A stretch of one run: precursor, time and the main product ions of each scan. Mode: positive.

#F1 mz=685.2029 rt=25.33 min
30-100%: m/z 73.0473 91.0577 225.0432 239.0951 359.0290 360.0288 430.0899 685.2044
10-30%: m/z 92.0364 92.0573 149.0448 167.0557 221.0848 226.0433 240.0953 285.0100 286.0095 299.0616 355.0693 356.0701 429.0886
0-10%: m/z 227.0222 300.0609 341.0179 342.0187 342.9970 360.4428 617.5110

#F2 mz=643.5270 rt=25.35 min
30-100%: m/z 643.5352
10-30%: m/z 317.2083
0-10%: m/z 53.9654 59.0819 84.0278 87.1003 97.0221 131.8862 191.0933 219.8697 265.1336 354.2298

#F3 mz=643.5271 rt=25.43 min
30-100%: m/z 643.5309
10-30%: m/z 92.0368
0-10%: m/z 67.9972 81.0921 158.1594 448.2785

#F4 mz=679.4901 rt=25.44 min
30-100%: m/z 679.4904
10-30%: m/z 92.0365 339.1934
0-10%: m/z 54.9950 56.0318 56.9397 81.9883 97.0532 126.1466 188.1274 223.1118 345.4236 464.3837 531.3619 613.1169 641.6503

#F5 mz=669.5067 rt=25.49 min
30-100%: m/z 669.5065
10-30%: m/z 317.2085 343.2247
0-10%: m/z 51.9136 79.9117 83.0939 119.0807 192.9008 317.1868 373.2332 436.8487 445.3445 587.6846 612.4302 615.8312

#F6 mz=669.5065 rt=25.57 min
30-100%: m/z 669.5041
10-30%: m/z 317.2087 343.2236
0-10%: m/z 57.9358 62.9288 86.9375 150.0600 152.8158 158.9025 159.9817 173.1087 185.1592 197.7924 288.0489 337.3447 344.1524 373.2339 393.4026 452.6685 519.4723 656.1658

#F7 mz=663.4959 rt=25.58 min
30-100%: m/z 663.4956
10-30%: m/z 421.3070
0-10%: m/z 50.9911 52.0164 58.0386 65.0569 90.9396 167.0720 187.1994 364.0681 463.3225 534.2839

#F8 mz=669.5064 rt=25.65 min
30-100%: m/z 669.5033
10-30%: m/z 317.2072 343.2248
0-10%: m/z 87.9354 123.9619 163.9205 253.7914 255.2786 271.1922 284.1630 489.1930 501.9847 588.2985 607.5596 634.4261

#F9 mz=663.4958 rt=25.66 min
30-100%: m/z 663.4952
10-30%: m/z 421.3078
0-10%: m/z 51.0376 100.8763 106.0737 113.9031 118.0910 125.9517 152.9984 169.9024 177.2081 182.0148 278.2684 389.0251 463.4723 601.2115

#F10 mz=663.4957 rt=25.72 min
30-100%: m/z 663.4950
10-30%: m/z 421.3082
0-10%: m/z 51.9408 84.0715 117.0197 123.8659 124.0268 132.8565 144.1881 275.8626 337.2693

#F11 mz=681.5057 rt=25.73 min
30-100%: m/z 681.4993
10-30%: m/z 92.0325 341.2085
0-10%: m/z 52.0119 54.0652 75.0022 91.0105 115.0887 129.9877 137.0076 146.9302 301.0686 597.6823

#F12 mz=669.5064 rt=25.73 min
30-100%: m/z 669.5037
10-30%: m/z 92.0326 373.2326
0-10%: m/z 137.1431 168.7932 194.0186 291.0471 335.3971 343.0010 346.3428 399.2508 409.1284 418.7339 443.3072 513.7308 520.5459 537.5732 544.6429 614.6959 655.9917

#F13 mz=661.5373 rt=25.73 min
30-100%: m/z 135.8580 173.9004 265.1407 421.3082 566.0622 630.0785
10-30%: m/z 61.0123 67.9380 120.1266 212.1290 314.0530 346.2964 519.8991

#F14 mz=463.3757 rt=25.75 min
30-100%: m/z 463.3755
10-30%: m/z 92.0364
0-10%: m/z 63.0205 69.9275 83.0997 138.9102 164.9711 343.9215

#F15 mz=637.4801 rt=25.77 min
30-100%: m/z 637.4800
10-30%: m/z 92.0328 481.8203
0-10%: m/z 57.0436 175.0804 216.0272 247.2003 251.2137 335.7172 363.3736 565.2822

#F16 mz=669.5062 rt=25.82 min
30-100%: m/z 669.5031
10-30%: m/z 317.2082 343.2240
0-10%: m/z 83.9691 139.0545 152.9776 155.9722 312.8782 383.9244 409.3067 645.3414

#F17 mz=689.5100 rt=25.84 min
30-100%: m/z 92.0327 689.5117
0-10%: m/z 75.1041 140.9066 168.9257 212.2691 448.1797 475.5787 679.0513

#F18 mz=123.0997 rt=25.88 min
30-100%: m/z 56.9654 72.9375 79.0182 88.0234 90.9479 100.0245
10-30%: m/z 55.9350 70.0130 99.9482 113.9637
0-10%: m/z 71.9297 81.0702 82.0141 108.9583 118.0349 123.0989

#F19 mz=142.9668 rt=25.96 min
30-100%: m/z 121.9662 122.0192
10-30%: m/z 62.9296 103.9557
0-10%: m/z 97.0078

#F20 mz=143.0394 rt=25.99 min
30-100%: m/z 120.0237
10-30%: m/z 97.0078 102.0132
0-10%: m/z 78.9974 79.0182 88.0234 118.9675 119.9510 119.9677

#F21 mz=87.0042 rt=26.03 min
30-100%: m/z 72.9376 87.0043
0-10%: m/z 55.9350 69.0704

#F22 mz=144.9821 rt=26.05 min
30-100%: m/z 121.9663 122.0193
10-30%: m/z 62.9296 103.9557
0-10%: m/z 97.0078

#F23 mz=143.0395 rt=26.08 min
30-100%: m/z 120.0237
10-30%: m/z 97.0078 102.0132
0-10%: m/z 78.9974 118.9674

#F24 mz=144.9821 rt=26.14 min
30-100%: m/z 121.9663 122.0193
10-30%: m/z 62.9296 103.9557
0-10%: m/z 97.0078 104.0089

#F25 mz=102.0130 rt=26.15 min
30-100%: m/z 97.0078
10-30%: m/z 56.9654 78.9974
0-10%: m/z 60.9870 74.0605 84.0893

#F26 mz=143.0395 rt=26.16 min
30-100%: m/z 120.0237
10-30%: m/z 97.0078 102.0132
0-10%: m/z 78.9974

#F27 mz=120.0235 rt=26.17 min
30-100%: m/z 97.0078 120.0237
10-30%: m/z 78.9309 78.9974 102.0132
0-10%: m/z 60.9870 92.0498 96.9413

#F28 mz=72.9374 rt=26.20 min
30-100%: m/z 72.9375
10-30%: m/z 55.0548 55.9350
0-10%: m/z 59.5217

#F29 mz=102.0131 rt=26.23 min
30-100%: m/z 97.0078
10-30%: m/z 78.9974
0-10%: m/z 56.0582 60.9870 74.0605 84.0892

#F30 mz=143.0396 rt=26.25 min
30-100%: m/z 120.0237
10-30%: m/z 97.0078 102.0132
0-10%: m/z 78.9973

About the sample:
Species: Caenorhabditis elegans
Instrument: Q Exactive HF
Genotype: wild type
Material: worm body (endo-metabolome)
Strain: N2 (wild type)
Method: positive mode, MS2 top10
Data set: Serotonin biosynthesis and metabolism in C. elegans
